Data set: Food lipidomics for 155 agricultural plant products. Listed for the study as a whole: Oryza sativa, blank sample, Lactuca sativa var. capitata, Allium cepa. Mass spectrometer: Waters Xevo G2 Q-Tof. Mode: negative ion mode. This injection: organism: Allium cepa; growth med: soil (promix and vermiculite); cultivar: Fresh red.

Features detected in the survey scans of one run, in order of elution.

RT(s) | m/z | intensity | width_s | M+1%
547 | 669.4569 | 5.5e2 | 4 | -
547 | 219.8480 | 4.8e2 | 3 | -
547 | 226.8973 | 2.4e2 | 3 | -
547 | 695.4728 | 7.8e2 | 2 | -
547 | 961.8474 | 2.5e2 | 1 | -
548 | 673.4614 | 2.8e2 | 2 | -
548 | 134.0374 | 2.2e2 | 3 | -
548 | 691.4300 | 2.0e2 | 2 | -
548 | 221.8456 | 3.3e2 | 5 | -
549 | 101.9310 | 3.0e2 | 3 | -
549 | 672.4692 | 5.6e2 | 3 | -
549 | 124.0524 | 5.2e2 | 2 | -
549 | 951.5172 | 4.0e2 | 2 | -
549 | 673.4923 | 3.4e2 | 2 | -
549 | 694.4561 | 2.2e2 | 2 | -
549 | 842.5954 | 2.3e2 | 2 | -
549 | 123.0531 | 6.4e2 | 2 | -
549 | 219.8460 | 4.5e2 | 2 | -
550 | 669.4483 | 7.1e2 | 4 | -
550 | 195.8108 | 5.8e2 | 4 | -
550 | 139.0088 | 2.0e2 | 3 | -
550 | 1005.8388 | 3.1e2 | 2 | -
550 | 995.8040 | 2.4e2 | 4 | -
550 | 144.8811 | 4.8e2 | 5 | -
551 | 106.0384 | 3.2e2 | 2 | -
551 | 320.7132 | 4.5e2 | 3 | -
551 | 694.4660 | 5.0e2 | 2 | -
551 | 130.0367 | 2.8e2 | 1 | -
551 | 120.0563 | 2.2e2 | 3 | -
552 | 187.9391 | 5.1e2 | 1 | -
552 | 696.4642 | 4.0e2 | 2 | -
552 | 976.8089 | 3.3e2 | 3 | 67
552 | 921.8708 | 2.7e2 | 3 | -
552 | 137.0101 | 2.3e2 | 2 | -
552 | 937.5368 | 3.8e2 | 2 | -
553 | 951.5178 | 2.2e2 | 1 | -
553 | 1004.8755 | 2.6e2 | 2 | -
553 | 106.0410 | 2.5e2 | 6 | -
553 | 324.7114 | 2.0e2 | 6 | -
553 | 142.8809 | 5.7e2 | 2 | -
553 | 938.5340 | 4.9e2 | 2 | -
553 | 670.4478 | 2.9e2 | 2 | -
554 | 696.4750 | 5.2e2 | 2 | -
554 | 670.4648 | 3.6e2 | 2 | -
554 | 137.0339 | 2.5e2 | 2 | -
554 | 197.8077 | 7.8e2 | 4 | -
554 | 485.2848 | 3.2e2 | 2 | -
554 | 124.0521 | 2.0e2 | 3 | -
555 | 187.9386 | 3.7e2 | 1 | -
555 | 693.4483 | 4.3e2 | 4 | -
555 | 123.0540 | 3.2e2 | 2 | -
555 | 951.5023 | 2.9e2 | 3 | -
556 | 180.8384 | 8.6e2 | 2 | -
556 | 144.8834 | 3.1e2 | 4 | -
556 | 101.9328 | 2.7e2 | 2 | -
556 | 137.0086 | 2.0e2 | 3 | -
556 | 672.4675 | 6.8e2 | 5 | -
556 | 146.9613 | 5.0e2 | 1 | -
557 | 322.7132 | 5.9e2 | 1 | -
557 | 148.0498 | 3.1e2 | 2 | -
557 | 697.4697 | 4.9e2 | 3 | -
557 | 187.9438 | 2.5e2 | 3 | -
557 | 673.4790 | 2.2e2 | 3 | -
557 | 219.8445 | 4.5e2 | 2 | -
557 | 485.2846 | 2.0e2 | 2 | -
558 | 195.8110 | 6.3e2 | 4 | -
558 | 320.7131 | 2.9e2 | 3 | -
558 | 693.4554 | 4.0e2 | 3 | -
558 | 670.4519 | 3.8e2 | 3 | -
558 | 144.8797 | 3.2e2 | 4 | -
558 | 124.0533 | 2.4e2 | 2 | -
558 | 261.8922 | 2.4e2 | 2 | -
559 | 197.8055 | 7.1e2 | 3 | -
559 | 324.9624 | 2.6e2 | 2 | -
559 | 148.0496 | 2.6e2 | 2 | -
559 | 257.8169 | 2.4e2 | 1 | -
559 | 975.8152 | 5.0e2 | 4 | -
559 | 937.5404 | 4.2e2 | 3 | -
559 | 697.4811 | 3.1e2 | 2 | -
560 | 694.4601 | 5.5e2 | 1 | -
560 | 199.8065 | 5.2e2 | 2 | -
560 | 322.7194 | 3.5e2 | 4 | -
560 | 257.8226 | 2.8e2 | 2 | -
560 | 157.9285 | 2.3e2 | 1 | -
561 | 124.0492 | 2.7e2 | 3 | -
561 | 802.5713 | 2.0e2 | 1 | -
561 | 142.8854 | 3.0e2 | 2 | -
561 | 180.8413 | 7.3e2 | 2 | -
561 | 693.4498 | 5.2e2 | 7 | -
561 | 146.9629 | 2.4e2 | 2 | -
561 | 130.0396 | 2.0e2 | 3 | -
561 | 377.2737 | 2.0e2 | 2 | -
561 | 938.5316 | 2.9e2 | 3 | -
561 | 101.9330 | 2.5e2 | 4 | -
562 | 182.8357 | 3.7e2 | 1 | -
562 | 127.0505 | 2.6e2 | 3 | -
562 | 951.5110 | 2.5e2 | 4 | -
562 | 669.4479 | 7.6e2 | 4 | -
562 | 146.8787 | 2.7e2 | 1 | -
562 | 257.8191 | 2.2e2 | 3 | -
562 | 123.0561 | 3.4e2 | 3 | -
562 | 320.7115 | 2.4e2 | 2 | -
562 | 937.5237 | 3.3e2 | 2 | -
563 | 120.0567 | 2.0e2 | 5 | -
563 | 159.9782 | 2.3e2 | 3 | -
563 | 696.4657 | 4.1e2 | 5 | -
564 | 226.8961 | 4.2e2 | 2 | -
564 | 938.5454 | 2.5e2 | 2 | -
564 | 697.4796 | 6.1e2 | 3 | -
564 | 106.0402 | 3.0e2 | 5 | -
564 | 320.7145 | 2.8e2 | 2 | -
565 | 691.4504 | 2.4e2 | 2 | -
565 | 197.8078 | 5.7e2 | 5 | -
565 | 672.4620 | 3.7e2 | 4 | 50
565 | 240.8686 | 2.4e2 | 1 | -
565 | 157.9308 | 4.0e2 | 3 | -
565 | 134.0351 | 2.9e2 | 2 | -
565 | 167.8759 | 2.3e2 | 1 | -
565 | 134.8955 | 2.2e2 | 3 | -
566 | 195.8092 | 3.7e2 | 1 | -
566 | 150.0655 | 2.3e2 | 3 | -
566 | 144.8825 | 4.1e2 | 4 | -
566 | 937.5334 | 4.0e2 | 1 | -
566 | 322.7142 | 3.8e2 | 1 | -
566 | 282.9165 | 3.6e2 | 3 | -
566 | 199.8080 | 3.7e2 | 1 | -
566 | 485.2843 | 2.2e2 | 4 | -
567 | 219.8449 | 5.7e2 | 2 | -
567 | 142.8842 | 4.2e2 | 2 | -
567 | 697.4677 | 2.8e2 | 2 | 50
567 | 144.8788 | 4.0e2 | 4 | -
568 | 120.0571 | 3.1e2 | 2 | -
568 | 113.0001 | 3.1e2 | 2 | -
568 | 121.0405 | 4.9e2 | 2 | -
569 | 195.8123 | 5.4e2 | 2 | -
569 | 219.8461 | 4.5e2 | 5 | -
569 | 937.5404 | 4.0e2 | 5 | -
569 | 134.0381 | 2.1e2 | 1 | -
569 | 199.8044 | 4.4e2 | 1 | -
569 | 672.4749 | 4.1e2 | 5 | -
569 | 691.4422 | 2.8e2 | 3 | -
569 | 318.7195 | 2.2e2 | 4 | -
569 | 320.7157 | 6.0e2 | 3 | -
569 | 197.8049 | 5.8e2 | 3 | -
570 | 322.7167 | 4.7e2 | 4 | -
570 | 696.4796 | 3.2e2 | 2 | -
570 | 324.7107 | 2.2e2 | 3 | -
570 | 144.8819 | 5.6e2 | 2 | -
570 | 115.9193 | 2.7e2 | 2 | -
570 | 769.4227 | 2.5e2 | 2 | -
570 | 221.8431 | 4.4e2 | 1 | -
570 | 124.0508 | 3.9e2 | 2 | -
570 | 195.8096 | 4.4e2 | 2 | -
571 | 123.0565 | 2.7e2 | 3 | -
571 | 261.8896 | 3.2e2 | 2 | -
571 | 697.4787 | 2.6e2 | 6 | -
572 | 669.4543 | 8.6e2 | 7 | -
572 | 261.8859 | 2.6e2 | 2 | -
572 | 485.2799 | 2.0e2 | 3 | 49
572 | 146.9651 | 2.8e2 | 2 | -
573 | 693.4474 | 5.4e2 | 3 | -
573 | 148.0524 | 4.2e2 | 2 | -
573 | 231.9290 | 2.9e2 | 2 | -
573 | 123.0522 | 4.3e2 | 2 | -
573 | 485.2813 | 2.5e2 | 1 | -
574 | 673.4751 | 4.4e2 | 1 | -
574 | 159.9756 | 3.1e2 | 3 | -
575 | 324.7215 | 4.4e2 | 1 | -
575 | 144.8822 | 4.0e2 | 8 | -
575 | 695.4695 | 7.2e2 | 3 | -
575 | 110.0412 | 3.1e2 | 1 | -
575 | 670.4556 | 4.3e2 | 3 | -
575 | 937.5307 | 4.7e2 | 2 | -
576 | 123.0570 | 4.6e2 | 2 | -
576 | 197.8109 | 8.2e2 | 2 | -
576 | 159.9811 | 2.1e2 | 2 | -
577 | 769.4231 | 3.3e2 | 2 | -
577 | 286.7550 | 2.6e2 | 5 | -
577 | 324.7085 | 2.2e2 | 1 | -
577 | 669.4525 | 6.8e2 | 2 | -
577 | 691.4279 | 2.9e2 | 2 | -
578 | 693.4579 | 4.0e2 | 3 | -
578 | 195.8106 | 4.5e2 | 4 | -
578 | 255.8233 | 2.5e2 | 3 | -
578 | 672.4635 | 5.5e2 | 3 | -
578 | 187.9436 | 2.8e2 | 2 | -
578 | 756.4497 | 2.0e2 | 1 | -
578 | 201.9589 | 2.2e2 | 2 | -
579 | 127.0510 | 2.9e2 | 2 | -
579 | 1002.8494 | 4.7e2 | 1 | -
579 | 142.8814 | 4.5e2 | 3 | -
579 | 115.9212 | 2.1e2 | 3 | -
579 | 146.9674 | 2.0e2 | 2 | -
579 | 219.8435 | 5.4e2 | 1 | -
579 | 951.5176 | 3.5e2 | 2 | -
579 | 136.0472 | 3.1e2 | 3 | -
580 | 937.5318 | 7.3e2 | 2 | -
580 | 696.4737 | 3.6e2 | 2 | -
580 | 320.7164 | 3.6e2 | 2 | -
580 | 670.4629 | 4.2e2 | 3 | -
